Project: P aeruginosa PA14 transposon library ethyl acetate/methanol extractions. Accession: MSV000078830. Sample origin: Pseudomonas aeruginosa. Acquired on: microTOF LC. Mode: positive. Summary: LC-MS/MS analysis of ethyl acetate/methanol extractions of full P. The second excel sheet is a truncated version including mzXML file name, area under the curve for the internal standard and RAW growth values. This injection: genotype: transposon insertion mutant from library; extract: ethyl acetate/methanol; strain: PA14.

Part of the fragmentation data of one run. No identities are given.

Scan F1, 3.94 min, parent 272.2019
272.2021 : 100; 270.1844 : 38; 159.0687 : 34; 184.0761 : 27; 172.0781 : 24; 185.0833 : 14; 186.0867 : 10; 160.0719 : 8; 158.0643 : 4; 199.0950 : 4; 162.0585 : 3; 198.0933 : 2; 205.0771 : 2; 173.0791 : 2; 197.0786 : 2; 145.0520 : 2; 229.1584 : 2; 176.8997 : 2

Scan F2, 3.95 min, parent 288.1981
288.1979 : 100; 286.1812 : 32; 159.0666 : 21; 172.0744 : 18; 184.0754 : 13; 175.0646 : 13; 186.0883 : 11; 198.0961 : 10; 183.0734 : 9; 162.0519 : 7; 158.0613 : 6; 176.0640 : 6; 160.0726 : 6; 199.0925 : 6; 174.0520 : 5; 226.1324 : 5; 109.1026 : 5; 188.0692 : 5

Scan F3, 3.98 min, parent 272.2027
272.1997 : 100; 184.0749 : 39; 270.1838 : 36; 159.0667 : 32; 185.0827 : 20; 172.0757 : 15; 160.0705 : 7; 173.0818 : 6; 186.0865 : 5; 175.0629 : 4; 198.0907 : 4; 168.0804 : 4; 146.0592 : 3; 183.0671 : 3; 174.0961 : 3; 145.0545 : 3; 199.0910 : 3; 158.0553 : 2

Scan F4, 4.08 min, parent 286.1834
286.1810 : 100; 159.0682 : 31; 198.0931 : 30; 175.0603 : 26; 184.0736 : 21; 172.0755 : 21; 160.0743 : 16; 188.0712 : 13; 186.0599 : 12; 185.0790 : 10; 284.1981 : 10; 146.0627 : 9; 174.0573 : 8; 158.0578 : 8; 183.0685 : 7; 156.0455 : 7; 161.0798 : 6; 226.1270 : 6

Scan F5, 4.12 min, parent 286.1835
286.1793 : 100; 198.0901 : 64; 184.0759 : 38; 159.0680 : 28; 183.0639 : 20; 175.0609 : 20; 186.0779 : 19; 185.0828 : 15; 201.0724 : 12; 146.0574 : 11; 172.0778 : 11; 160.0738 : 11; 162.0550 : 10; 158.0589 : 8; 202.0852 : 7; 188.0684 : 7; 176.0627 : 7; 212.1069 : 7

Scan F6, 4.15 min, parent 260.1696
260.1665 : 100; 175.0636 : 56; 147.0681 : 9; 188.0710 : 8; 146.0601 : 8; 176.0669 : 7; 189.0773 : 2; 133.0536 : 1; 174.0546 : 1; 148.0702 : 1; 130.0650 : 1

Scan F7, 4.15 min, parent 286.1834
286.1802 : 100; 198.0902 : 48; 184.0761 : 40; 159.0670 : 40; 175.0613 : 26; 172.0761 : 22; 158.0578 : 20; 199.0955 : 14; 160.0744 : 14; 162.0578 : 13; 183.0674 : 12; 185.0817 : 11; 212.1056 : 10; 176.0681 : 10; 186.0867 : 9; 146.0589 : 8; 202.0842 : 7; 147.0652 : 6

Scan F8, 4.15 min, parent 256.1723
175.0596 : 100; 184.0748 : 99; 256.1691 : 92; 186.0558 : 86; 172.0761 : 57; 159.0675 : 52; 185.0831 : 36; 146.0607 : 28; 147.0675 : 27; 168.0797 : 13; 176.0693 : 13; 188.0698 : 13; 156.0853 : 12; 252.9509 : 11; 191.0843 : 10; 174.0622 : 9; 189.0807 : 8; 171.8659 : 7

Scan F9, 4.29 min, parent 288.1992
288.1967 : 100; 286.1818 : 36; 159.0672 : 35; 198.0917 : 18; 184.0754 : 16; 162.0563 : 15; 172.0734 : 13; 186.0868 : 11; 175.0607 : 10; 158.0629 : 9; 202.0860 : 6; 160.0732 : 6; 176.0640 : 5; 183.0674 : 5; 188.0708 : 4; 187.0975 : 4; 199.0950 : 4; 173.0788 : 4

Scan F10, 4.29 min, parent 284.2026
198.0901 : 100; 184.0771 : 62; 159.0687 : 44; 183.0689 : 35; 284.2040 : 28; 158.0607 : 27; 162.0565 : 26; 212.1061 : 25; 175.0620 : 24; 185.0792 : 23; 268.1694 : 20; 240.1426 : 19; 146.0604 : 19; 176.0689 : 16; 172.0775 : 14; 174.0570 : 14; 226.1281 : 12; 160.0722 : 12

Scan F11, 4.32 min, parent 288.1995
288.1970 : 100; 159.0685 : 52; 286.1814 : 28; 184.0759 : 16; 198.0910 : 15; 172.0766 : 13; 175.0623 : 13; 162.0542 : 13; 158.0584 : 13; 186.0838 : 12; 176.0688 : 6; 160.0694 : 5; 183.0686 : 5; 188.0718 : 5; 146.0596 : 5; 185.0828 : 4; 199.0951 : 3; 200.1040 : 3

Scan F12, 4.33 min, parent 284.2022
198.0895 : 100; 184.0743 : 81; 159.0685 : 51; 186.0596 : 38; 146.0598 : 33; 172.0738 : 28; 158.0609 : 24; 284.2015 : 23; 183.0678 : 21; 185.0810 : 20; 175.0599 : 20; 240.1403 : 19; 212.1082 : 19; 160.0730 : 16; 188.0730 : 14; 174.0533 : 13; 226.1252 : 13; 162.0551 : 13

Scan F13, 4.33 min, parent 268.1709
184.0761 : 100; 185.0830 : 39; 159.0681 : 31; 172.0739 : 14; 168.0788 : 14; 186.0929 : 11; 198.0901 : 8; 160.0716 : 4; 199.0945 : 4; 183.0715 : 3; 173.0833 : 2; 130.0661 : 1; 158.0587 : 1; 156.0777 : 1; 169.0833 : 1

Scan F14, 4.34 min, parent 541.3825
270.1826 : 100; 272.2004 : 85; 273.2087 : 24; 271.1848 : 18; 369.0616 : 15; 218.0739 : 11; 259.0294 : 10; 307.2500 : 10; 406.0302 : 9; 355.0780 : 9; 310.9593 : 8; 185.0882 : 7; 286.1860 : 7; 267.1659 : 6; 245.0960 : 6; 372.2522 : 5; 159.0739 : 5

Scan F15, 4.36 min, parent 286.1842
286.1812 : 100; 198.0914 : 57; 184.0754 : 52; 159.0678 : 33; 172.0756 : 17; 158.0598 : 15; 183.0679 : 12; 162.0557 : 10; 185.0835 : 10; 199.0944 : 9; 175.0603 : 9; 186.0790 : 8; 212.1058 : 7; 226.1229 : 6; 240.1391 : 6; 188.0725 : 5; 174.0545 : 5; 176.0692 : 5

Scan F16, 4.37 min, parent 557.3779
270.1821 : 100; 286.1778 : 97; 272.2023 : 71; 288.1955 : 24; 271.1872 : 19; 287.1868 : 15; 159.0698 : 14; 283.8481 : 12; 273.1949 : 11; 274.1785 : 11; 290.8929 : 9; 382.0429 : 8; 199.0966 : 7; 370.0291 : 7; 268.1666 : 7; 554.3361 : 6; 312.1628 : 6; 489.0860 : 6

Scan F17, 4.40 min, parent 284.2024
159.0676 : 100; 284.1987 : 92; 186.0544 : 89; 175.0605 : 57; 184.0727 : 53; 198.0903 : 51; 173.0823 : 29; 147.0701 : 27; 172.0795 : 27; 158.0588 : 25; 188.0720 : 24; 240.1382 : 22; 183.0712 : 21; 202.0849 : 18; 212.1074 : 17; 176.0702 : 16; 146.0615 : 15; 160.0737 : 15

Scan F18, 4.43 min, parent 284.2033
284.2018 : 100; 159.0711 : 66; 186.0569 : 40; 184.0766 : 33; 198.0894 : 26; 146.0608 : 21; 172.0760 : 17; 160.0738 : 17; 175.0630 : 17; 174.0572 : 12; 199.0992 : 11; 188.0708 : 10; 158.0634 : 9; 212.1075 : 8; 156.0778 : 8; 173.0754 : 8; 185.0778 : 7; 200.1090 : 7

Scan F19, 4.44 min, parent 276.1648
274.1847 : 100; 175.0644 : 54; 273.2065 : 24; 188.0735 : 11; 147.0650 : 9; 173.0793 : 8; 176.0661 : 8; 160.0722 : 5; 174.0797 : 5; 159.0701 : 4; 202.0941 : 4; 148.0690 : 3; 228.0790 : 3; 133.0471 : 2; 146.0598 : 2; 172.0720 : 2; 185.0884 : 2; 230.1146 : 2

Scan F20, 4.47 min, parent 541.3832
272.2015 : 100; 270.1852 : 32; 273.2065 : 13; 271.1897 : 5; 339.0367 : 1; 184.0726 : 1; 407.0070 : 1

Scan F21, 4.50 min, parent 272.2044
272.2017 : 100; 159.0683 : 29; 172.0751 : 22; 184.0742 : 18; 270.1850 : 16; 185.0826 : 10; 175.0651 : 5; 173.0827 : 4; 160.0720 : 3; 186.0834 : 3; 168.0821 : 2; 158.0582 : 1; 188.0698 : 1; 130.0663 : 1; 214.1205 : 1; 147.0671 : 1; 162.0503 : 1; 145.0520 : 1

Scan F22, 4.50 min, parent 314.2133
314.2101 : 100; 159.0665 : 36; 184.0770 : 36; 160.0742 : 29; 245.1089 : 29; 172.0747 : 28; 196.0748 : 19; 188.0744 : 15; 185.0814 : 13; 153.0192 : 13; 158.0588 : 13; 173.0785 : 13; 162.0547 : 12; 312.2068 : 12; 175.0603 : 11; 183.0724 : 11; 216.1074 : 11; 146.0593 : 11

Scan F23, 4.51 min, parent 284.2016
284.2010 : 100; 175.0630 : 79; 186.0603 : 70; 184.0764 : 34; 159.0636 : 29; 160.0707 : 22; 188.0680 : 22; 146.0545 : 21; 172.0790 : 20; 198.0952 : 20; 162.0566 : 15; 158.0609 : 14; 174.0526 : 13; 201.0805 : 12; 202.0941 : 12; 176.0614 : 12; 89.0374 : 12; 212.1100 : 12

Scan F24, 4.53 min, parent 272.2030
272.2002 : 100; 159.0671 : 36; 270.1835 : 30; 184.0744 : 21; 172.0741 : 17; 185.0804 : 11; 175.0614 : 9; 168.0838 : 7; 186.0797 : 6; 173.0819 : 5; 160.0699 : 5; 188.0692 : 4; 147.0653 : 3; 158.0582 : 3; 187.0544 : 3; 198.0914 : 3; 130.0698 : 2; 176.0712 : 2

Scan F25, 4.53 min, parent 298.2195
298.2159 : 100; 172.0747 : 39; 159.0681 : 38; 184.0734 : 12; 160.0729 : 9; 296.2007 : 8; 173.0823 : 4; 158.0616 : 3; 210.0811 : 3; 146.0587 : 3; 199.0971 : 2; 186.0893 : 2; 198.0869 : 2; 177.0431 : 2; 183.0684 : 2; 225.1228 : 2; 174.0799 : 2; 224.1037 : 2

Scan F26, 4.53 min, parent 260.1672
260.1638 : 100; 175.0624 : 27; 186.0546 : 13; 258.1482 : 9; 147.0604 : 8; 146.0589 : 8; 188.0719 : 6; 176.0694 : 5; 202.0874 : 4; 189.0731 : 3; 144.0858 : 3; 157.0901 : 3; 200.0686 : 3; 141.9819 : 2; 187.0613 : 2; 106.0678 : 2; 198.9433 : 2; 162.0545 : 2

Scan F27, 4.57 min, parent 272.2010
272.1999 : 100; 270.1851 : 35; 184.0735 : 26; 159.0690 : 26; 172.0726 : 21; 175.0623 : 19; 185.0835 : 11; 168.0853 : 7; 186.0788 : 6; 160.0718 : 5; 173.0789 : 4; 146.0589 : 4; 187.0609 : 3; 188.0660 : 3; 198.0903 : 3; 147.0634 : 2; 199.0963 : 2; 176.0742 : 2

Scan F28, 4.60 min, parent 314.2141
314.2117 : 100; 159.0671 : 41; 172.0760 : 35; 175.0617 : 28; 184.0723 : 16; 160.0730 : 14; 162.0566 : 13; 296.2027 : 12; 198.0868 : 11; 245.1059 : 11; 158.0614 : 11; 176.0724 : 10; 174.0616 : 8; 132.0466 : 7; 185.0911 : 7; 216.1056 : 7; 226.1197 : 7; 263.1111 : 6

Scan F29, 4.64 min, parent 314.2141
314.2112 : 100; 184.0734 : 26; 175.0606 : 24; 159.0680 : 23; 172.0773 : 17; 245.1077 : 14; 185.0829 : 13; 160.0723 : 12; 296.2010 : 11; 198.0923 : 10; 188.0660 : 8; 173.0823 : 8; 174.0541 : 8; 226.1195 : 7; 183.0631 : 7; 225.0426 : 7; 227.0970 : 7; 158.0585 : 6

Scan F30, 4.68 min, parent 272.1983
272.2011 : 100; 270.1818 : 25; 175.0617 : 21; 185.0797 : 20; 159.0708 : 19; 184.0748 : 13; 186.0566 : 13; 160.0774 : 9; 172.0771 : 7; 168.0822 : 5; 133.0591 : 5; 154.0697 : 4; 145.0520 : 4; 187.8999 : 4; 200.0965 : 4; 198.0909 : 4; 173.0802 : 4; 176.0952 : 4

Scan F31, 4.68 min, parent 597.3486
298.2163 : 100; 299.2203 : 34; 314.2050 : 13; 312.1985 : 10; 336.0739 : 9; 219.0163 : 8; 277.0810 : 8; 300.2231 : 8; 209.0301 : 7; 245.0362 : 7; 461.1363 : 7; 184.0776 : 7; 172.0754 : 6; 313.2115 : 6; 530.0131 : 6; 287.1118 : 6; 296.2057 : 6; 415.0319 : 6

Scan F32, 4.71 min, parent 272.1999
272.2022 : 100; 184.0746 : 44; 175.0630 : 43; 270.1853 : 23; 159.0710 : 18; 172.0755 : 13; 188.0660 : 13; 147.0691 : 13; 185.0835 : 13; 146.0563 : 12; 145.1135 : 11; 138.0682 : 9; 160.0759 : 9; 213.0488 : 7; 170.9069 : 6; 198.1000 : 6; 265.0243 : 6; 148.0768 : 5

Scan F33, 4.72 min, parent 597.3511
314.2110 : 100; 315.2116 : 25; 298.2219 : 19; 215.0631 : 19; 286.2054 : 14; 111.1157 : 14; 312.1973 : 13; 149.0946 : 12; 416.2406 : 12; 330.1759 : 12; 561.2877 : 11; 284.1925 : 11; 309.1638 : 11; 160.0121 : 10; 313.3532 : 10; 427.2096 : 10; 562.2932 : 10; 391.1550 : 10

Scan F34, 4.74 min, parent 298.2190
298.2168 : 100; 159.0675 : 44; 296.2019 : 42; 172.0749 : 39; 210.0915 : 18; 184.0745 : 15; 185.0822 : 10; 173.0825 : 8; 198.0954 : 8; 160.0735 : 6; 183.0675 : 5; 211.0972 : 4; 225.1123 : 4; 196.0721 : 4; 199.0954 : 4; 146.0602 : 4; 197.0824 : 4; 228.1463 : 4

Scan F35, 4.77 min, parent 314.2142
314.2113 : 100; 175.0636 : 33; 159.0660 : 31; 184.0763 : 16; 188.0696 : 13; 172.0746 : 12; 245.1078 : 10; 158.0561 : 10; 198.0923 : 10; 202.0880 : 9; 147.0670 : 9; 176.0698 : 9; 210.0932 : 8; 312.2259 : 8; 146.0641 : 8; 183.0670 : 8; 186.0895 : 7; 196.0687 : 7

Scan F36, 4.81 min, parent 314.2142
314.2124 : 100; 175.0606 : 18; 159.0662 : 16; 312.2275 : 13; 198.0891 : 13; 160.0755 : 12; 188.0660 : 11; 184.0765 : 10; 174.0506 : 9; 146.0582 : 8; 172.0740 : 8; 158.0653 : 6; 186.0893 : 6; 176.0662 : 6; 185.0798 : 6; 103.0573 : 5; 183.0649 : 4; 212.0983 : 4

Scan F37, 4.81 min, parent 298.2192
298.2172 : 100; 172.0777 : 33; 159.0644 : 29; 184.0739 : 21; 185.0791 : 15; 210.0921 : 10; 173.0827 : 8; 296.1961 : 8; 168.0796 : 6; 174.0590 : 6; 198.0872 : 6; 245.1029 : 5; 186.0841 : 5; 196.0730 : 5; 160.0686 : 5; 281.1277 : 4; 214.1201 : 4; 199.0920 : 3

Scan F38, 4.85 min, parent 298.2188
298.2183 : 100; 184.0762 : 37; 159.0684 : 32; 185.0821 : 31; 172.0763 : 19; 160.0716 : 7; 186.0865 : 5; 211.0972 : 5; 296.1965 : 5; 196.0797 : 4; 173.0786 : 4; 200.1027 : 3; 170.9574 : 3; 175.0617 : 3; 156.9315 : 2; 158.0594 : 2; 210.0879 : 2; 197.0792 : 2

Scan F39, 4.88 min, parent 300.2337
300.2334 : 100; 298.2184 : 53; 172.0758 : 24; 159.0689 : 22; 184.0763 : 20; 185.0828 : 16; 186.0883 : 5; 160.0741 : 4; 158.0615 : 3; 173.0763 : 3; 199.1027 : 3; 174.0758 : 3; 198.0913 : 2; 214.0832 : 2; 175.0599 : 2; 176.0757 : 2; 187.0974 : 2; 254.2616 : 1

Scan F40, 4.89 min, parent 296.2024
184.0754 : 100; 185.0823 : 45; 296.2011 : 38; 159.0663 : 34; 172.0762 : 26; 168.0843 : 15; 198.0855 : 13; 211.0988 : 11; 118.0607 : 9; 186.0830 : 8; 196.1227 : 7; 160.0717 : 6; 199.0974 : 6; 133.0153 : 6; 212.1106 : 6; 269.1708 : 5; 182.1006 : 5; 197.0814 : 5

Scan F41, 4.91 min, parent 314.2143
314.2110 : 100; 159.0670 : 31; 198.0911 : 19; 312.2324 : 16; 172.0741 : 16; 188.0711 : 16; 175.0627 : 15; 184.0767 : 11; 186.0852 : 7; 146.0624 : 7; 174.0492 : 6; 160.0747 : 5; 162.0539 : 5; 254.1489 : 5; 189.0785 : 5; 176.0634 : 4; 168.1100 : 4; 212.1087 : 4

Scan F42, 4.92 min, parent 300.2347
300.2314 : 100; 298.2151 : 55; 159.0676 : 27; 172.0760 : 22; 185.0807 : 18; 184.0743 : 18; 160.0742 : 8; 186.0882 : 8; 173.0835 : 4; 168.0817 : 3; 175.0618 : 2; 198.0893 : 2; 214.0862 : 2; 176.0733 : 2; 228.1268 : 1; 238.1211 : 1; 130.0637 : 1; 173.1471 : 1

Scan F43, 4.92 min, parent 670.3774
381.2605 : 100; 315.1055 : 82; 263.0463 : 52; 391.1514 : 46; 527.3149 : 43; 503.2389 : 43; 85.0288 : 35; 245.0308 : 33; 537.2218 : 31; 153.1295 : 27; 227.0979 : 23; 410.1765 : 21; 305.1243 : 21; 171.1369 : 20; 203.0203 : 18; 561.2823 : 18; 331.1464 : 18; 313.1292 : 17

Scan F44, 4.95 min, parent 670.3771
381.2580 : 100; 503.2361 : 91; 211.1290 : 79; 527.3179 : 62; 315.1123 : 44; 382.2720 : 41; 210.0357 : 38; 391.0791 : 35; 245.0325 : 32; 143.0706 : 31; 143.0096 : 30; 271.3181 : 30; 266.1252 : 27; 409.1118 : 26; 537.2144 : 26; 71.0422 : 25; 168.0524 : 25; 183.0648 : 25

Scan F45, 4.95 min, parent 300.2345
300.2317 : 100; 298.2169 : 39; 184.0755 : 25; 159.0677 : 13; 185.0837 : 12; 172.0775 : 11; 186.0854 : 7; 160.0715 : 4; 214.1293 : 3; 228.1386 : 3; 173.0809 : 3; 198.2255 : 2; 130.0617 : 1; 168.0842 : 1; 128.0560 : 1; 170.0655 : 1; 140.0524 : 1; 201.1166 : 1

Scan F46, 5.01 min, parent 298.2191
298.2164 : 100; 184.0757 : 44; 185.0818 : 24; 159.0676 : 23; 172.0765 : 18; 186.0929 : 8; 168.0819 : 4; 198.0905 : 3; 160.0731 : 2; 199.0923 : 2; 158.0618 : 1; 170.0665 : 1; 212.1068 : 1; 187.0885 : 1; 167.0733 : 1; 214.1432 : 1; 200.0968 : 1; 183.0650 : 1

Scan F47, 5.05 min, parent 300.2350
300.2331 : 100; 298.2174 : 21; 159.0690 : 19; 172.0761 : 13; 184.0763 : 9; 185.0817 : 5; 173.0806 : 4; 160.0733 : 4; 186.0888 : 3; 168.0831 : 1; 228.1379 : 1; 175.0675 : 1; 174.0827 : 1; 198.0939 : 1; 242.1516 : 1

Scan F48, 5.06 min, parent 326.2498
326.2493 : 100; 324.2334 : 40; 159.0689 : 34; 172.0737 : 29; 198.0955 : 18; 184.0713 : 16; 183.0708 : 8; 185.0843 : 7; 182.0918 : 7; 170.0616 : 6; 201.9042 : 5; 174.0868 : 4; 175.0566 : 4; 199.0975 : 4; 160.0753 : 4; 212.1136 : 4; 225.1145 : 4; 120.0426 : 3

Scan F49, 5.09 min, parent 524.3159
381.2634 : 100; 357.1879 : 65; 211.1307 : 45; 287.1195 : 24; 305.1282 : 22; 245.1010 : 22; 331.1383 : 20; 415.2355 : 18; 382.2686 : 17; 317.1274 : 16; 284.0424 : 14; 373.1562 : 14; 309.2091 : 14; 327.1833 : 14; 227.0902 : 13; 371.7859 : 13; 189.1429 : 12; 221.1105 : 12

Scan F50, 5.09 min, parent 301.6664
159.0706 : 100; 172.0783 : 50; 158.0591 : 33; 245.1142 : 29; 299.2259 : 28; 209.0765 : 24; 160.0688 : 24; 237.9447 : 21; 175.0556 : 20; 183.0651 : 20; 227.0985 : 20; 137.0293 : 19; 169.0871 : 18; 286.2166 : 18; 203.0960 : 17; 228.0890 : 17; 173.0868 : 16; 174.0546 : 16

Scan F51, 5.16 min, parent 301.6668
175.0580 : 100; 159.0703 : 97; 299.2100 : 38; 160.0687 : 37; 246.1053 : 30; 188.0635 : 29; 286.1841 : 28; 147.0472 : 27; 185.0886 : 26; 221.1019 : 26; 192.0555 : 24; 144.0865 : 21; 161.0055 : 20; 263.1201 : 19

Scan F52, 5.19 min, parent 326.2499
326.2473 : 100; 324.2336 : 47; 172.0756 : 41; 184.0764 : 18; 198.0925 : 14; 159.0667 : 12; 185.0829 : 10; 199.0961 : 10; 173.0844 : 7; 160.0787 : 4; 238.1214 : 4; 183.0667 : 3; 211.0956 : 3; 161.0809 : 3; 186.0927 : 3; 214.1180 : 3; 146.0671 : 2; 284.2354 : 2

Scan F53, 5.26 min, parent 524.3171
381.2615 : 100; 357.1909 : 87; 211.1323 : 56; 227.0932 : 27; 187.0564 : 25; 331.1429 : 22; 263.1221 : 21; 153.1241 : 19; 409.1748 : 19; 85.0301 : 18; 329.1573 : 18; 263.0460 : 18; 397.2223 : 17; 358.1978 : 15; 415.2329 : 14; 245.1064 : 14; 245.0324 : 13; 171.1367 : 12

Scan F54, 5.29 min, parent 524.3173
381.2589 : 100; 211.1290 : 85; 357.1898 : 68; 415.2373 : 32; 245.1015 : 22; 263.1122 : 21; 433.2502 : 20; 85.0294 : 20; 185.0121 : 20; 305.1275 : 19; 153.1286 : 19; 331.1414 : 18; 227.0942 : 17; 391.1705 : 16; 171.1386 : 16; 269.1076 : 15; 169.0477 : 14; 409.1730 : 14

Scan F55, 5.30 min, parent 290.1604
288.1953 : 100; 175.0615 : 35; 245.1035 : 15; 203.0623 : 12; 209.0761 : 10; 221.1106 : 8; 188.0767 : 8; 167.0375 : 7; 189.0717 : 7; 263.1131 : 7; 185.0016 : 6; 227.0951 : 6; 147.0659 : 6; 204.0984 : 5; 190.0742 : 5; 202.0849 : 5; 287.1873 : 4; 161.0133 : 4

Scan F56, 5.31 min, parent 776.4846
561.2929 : 100; 543.2910 : 68; 415.2389 : 45; 147.0616 : 33; 562.2999 : 30; 85.0293 : 27; 263.0433 : 27; 129.0566 : 26; 451.2870 : 22; 219.0162 : 21; 287.1194 : 18; 182.9957 : 17; 171.1318 : 16; 329.1213 : 16; 86.0321 : 15; 185.0054 : 15; 378.2473 : 15; 263.1133 : 15

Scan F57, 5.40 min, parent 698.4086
409.2947 : 100; 315.1035 : 90; 503.2423 : 61; 245.0395 : 49; 185.0119 : 46; 333.1247 : 31; 409.1847 : 29; 211.1303 : 27; 221.0269 : 24; 391.0878 : 24; 85.0261 : 22; 537.2223 : 22; 331.1430 : 21; 531.2563 : 21; 147.0702 : 21; 368.1929 : 21; 169.0537 : 20; 153.1317 : 19

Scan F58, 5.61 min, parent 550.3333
357.1884 : 100; 407.2716 : 75; 211.1310 : 47; 289.1333 : 45; 200.9989 : 30; 263.0421 : 30; 271.1235 : 29; 227.0978 : 25; 187.0553 : 24; 409.1647 : 24; 185.0101 : 22; 253.1134 : 20; 347.1400 : 20; 263.1179 : 19; 464.3304 : 19; 173.0632 : 16; 287.1180 : 16; 446.0272 : 16

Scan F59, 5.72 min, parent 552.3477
409.2925 : 100; 211.1232 : 84; 357.1860 : 80; 239.1549 : 69; 301.1029 : 45; 161.0135 : 42; 316.2083 : 40; 443.2458 : 39; 193.1080 : 37; 263.0415 : 36; 169.0538 : 35; 291.1546 : 34; 309.2760 : 34; 255.1214 : 32; 317.1611 : 32; 283.2584 : 30; 538.3221 : 30; 358.1898 : 29

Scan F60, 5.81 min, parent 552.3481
409.2957 : 100; 357.1870 : 69; 239.1632 : 47; 211.1327 : 39; 385.2219 : 37; 273.1395 : 26; 287.1219 : 22; 169.0449 : 20; 199.1683 : 20; 333.1580 : 20; 219.0138 : 19; 410.2929 : 19; 269.1066 : 18; 203.0242 : 16; 318.1234 : 13; 171.1374 : 12; 305.1145 : 12; 245.0316 : 11

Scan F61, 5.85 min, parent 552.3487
357.1821 : 100; 409.2880 : 73; 211.1265 : 70; 221.0290 : 45; 305.1263 : 42; 163.1467 : 31; 304.1728 : 30; 199.1748 : 29; 385.2119 : 26; 271.1258 : 25; 281.1154 : 24; 239.1598 : 23; 409.1692 : 22; 331.1386 : 19; 177.0090 : 18; 231.1298 : 18; 323.1469 : 17; 228.1163 : 16

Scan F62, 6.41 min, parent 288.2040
288.2027 : 100; 286.1805 : 60; 175.0656 : 36; 146.0611 : 19; 186.0561 : 19; 272.2010 : 16; 188.0697 : 14; 147.0655 : 14; 258.1750 : 12; 187.0586 : 10; 274.2127 : 10; 273.2092 : 10; 135.0588 : 6; 231.1597 : 6; 201.0753 : 6; 185.0881 : 5; 256.1852 : 5; 202.0823 : 4

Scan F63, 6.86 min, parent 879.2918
471.1047 : 100; 473.1031 : 36; 172.1145 : 24; 472.1048 : 19; 116.0543 : 9; 474.1021 : 9; 286.0358 : 6; 475.0922 : 3; 288.0367 : 2; 128.1463 : 1; 268.0205 : 1; 520.3577 : 1

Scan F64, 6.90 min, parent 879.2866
471.1042 : 100; 473.1042 : 58; 172.1138 : 28; 472.1063 : 17; 116.0557 : 9; 474.1144 : 6; 286.0340 : 5; 174.1132 : 4; 475.1011 : 3; 402.1609 : 3; 260.1644 : 2; 406.3388 : 2; 472.9828 : 2; 357.2796 : 2; 398.1700 : 2; 409.1575 : 2; 314.2051 : 2; 824.0526 : 2

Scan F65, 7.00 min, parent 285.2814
186.0543 : 100; 175.0622 : 45; 146.0623 : 35; 188.0694 : 19; 176.0717 : 18; 200.0693 : 16; 174.0568 : 15; 159.0770 : 14; 147.0646 : 13; 89.0373 : 12; 168.0770 : 10; 160.1087 : 9; 187.0815 : 9; 173.0632 : 9; 229.1099 : 9; 230.1181 : 9; 162.0716 : 8; 198.0997 : 8

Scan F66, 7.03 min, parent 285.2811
186.0542 : 100; 188.0732 : 42; 174.0552 : 35; 146.0621 : 35; 175.0623 : 31; 201.0800 : 18; 159.0662 : 16; 202.0818 : 14; 184.0698 : 13; 187.0569 : 12; 97.0650 : 11; 119.0529 : 11; 213.0822 : 10; 231.1214 : 10; 243.1343 : 10; 200.0639 : 9; 168.1020 : 9; 189.0813 : 9

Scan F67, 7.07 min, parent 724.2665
683.2315 : 100; 684.2386 : 36; 685.2291 : 32; 686.2322 : 15; 667.2020 : 15; 359.0422 : 9; 669.2054 : 8; 241.1962 : 6; 668.1949 : 6; 399.0838 : 6; 415.1100 : 5; 333.0364 : 5; 335.0312 : 4; 279.1216 : 4; 351.0656 : 4; 628.1838 : 3; 157.0986 : 3; 670.2014 : 3

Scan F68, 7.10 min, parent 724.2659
683.2353 : 100; 685.2317 : 47; 684.2377 : 37; 667.2018 : 23; 686.2418 : 16; 415.1125 : 9; 399.0731 : 9; 359.0471 : 8; 333.0302 : 8; 669.1974 : 8; 668.2143 : 7; 361.0432 : 4; 279.1094 : 4; 549.2146 : 4; 646.9505 : 3; 687.2407 : 3; 701.2534 : 3; 416.1047 : 3

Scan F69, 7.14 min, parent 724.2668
683.2354 : 100; 685.2339 : 46; 684.2372 : 34; 686.2388 : 14; 667.2086 : 14; 399.0699 : 6; 669.1984 : 6; 333.0339 : 6; 627.1724 : 5; 359.0415 : 5; 668.2104 : 4; 279.1184 : 4; 377.0511 : 4; 403.1065 : 4; 415.1098 : 4; 102.1280 : 4; 381.0636 : 3; 435.1185 : 3

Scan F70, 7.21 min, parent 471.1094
172.1135 : 100; 116.0486 : 37; 173.1178 : 23; 174.1151 : 18; 133.0880 : 12; 121.1058 : 10; 117.0579 : 9; 260.0350 : 9; 341.2103 : 9; 468.4313 : 8; 163.0330 : 8; 286.0425 : 7; 146.0588 : 7; 302.0314 : 7; 210.0627 : 6; 339.9868 : 6; 208.0812 : 6; 258.0652 : 6

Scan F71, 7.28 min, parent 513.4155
513.4124 : 100; 471.1061 : 24; 172.1219 : 18; 511.3994 : 14; 176.0692 : 11; 177.1364 : 11; 127.0765 : 10; 286.1826 : 10; 457.2827 : 10; 245.1451 : 9; 445.9722 : 8; 510.2853 : 8; 474.4932 : 7; 286.0640 : 7; 473.1017 : 5

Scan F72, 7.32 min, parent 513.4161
172.1165 : 100; 122.0968 : 54; 299.0919 : 35; 492.9834 : 35; 163.1469 : 34; 300.9357 : 34; 173.1131 : 33; 471.1252 : 33; 511.8847 : 33; 301.1458 : 32; 244.1780 : 26; 278.2695 : 26; 320.0153 : 26; 472.1357 : 26; 471.3881 : 23; 473.1057 : 22; 176.1115 : 21; 291.2621 : 21

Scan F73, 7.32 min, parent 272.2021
159.0679 : 100; 184.0758 : 80; 270.1811 : 68; 172.0768 : 63; 175.0667 : 39; 185.0825 : 35; 173.0795 : 31; 186.0888 : 22; 142.0731 : 19; 191.0753 : 18; 160.0679 : 17; 133.0438 : 17; 184.9836 : 15; 168.0765 : 14; 209.1122 : 13; 260.1377 : 13; 174.0536 : 13; 237.1575 : 13

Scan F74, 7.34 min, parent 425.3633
425.3576 : 100; 423.3235 : 60; 394.2734 : 5; 407.2849 : 5; 393.2616 : 4; 351.2678 : 4; 353.2363 : 4; 292.7108 : 3; 289.0148 : 3; 408.3056 : 3; 95.0905 : 3; 391.2417 : 3; 365.2458 : 3; 289.2533 : 2; 369.3668 : 2; 409.3624 : 2
